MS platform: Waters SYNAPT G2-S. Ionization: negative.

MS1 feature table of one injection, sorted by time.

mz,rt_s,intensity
306.918,18,2.4e2
166.910,31,2.1e2
115.004,51,1.4e3
353.071,51,1.4e3
124.007,51,1.3e3
127.052,51,1.2e3
200.056,51,5.5e2
397.002,54,1.1e3
217.976,54,9.7e2
202.071,59,1.3e3
312.966,59,1.1e3
418.985,59,5.9e2
152.895,59,4.1e2
354.931,63,1.7e3
151.025,63,1.6e3
353.994,63,1.6e3
270.108,63,1.3e3
130.051,63,1.0e3
213.000,63,1.0e3
315.070,63,8.2e2
280.988,63,7.9e2
288.119,63,6.9e2
173.057,63,6.9e2
329.005,63,5.6e2
180.912,63,4.8e2
292.958,66,1.4e3
160.061,66,1.3e3
253.082,66,7.5e2
440.011,71,1.6e3
342.940,71,1.3e3
148.040,71,9.6e2
218.049,71,8.7e2
394.134,71,7.6e2
463.103,71,6.0e2
252.949,71,4.3e2
257.077,74,1.4e3
286.104,74,1.0e3
485.085,74,7.9e2
157.014,74,7.4e2
284.087,74,7.3e2
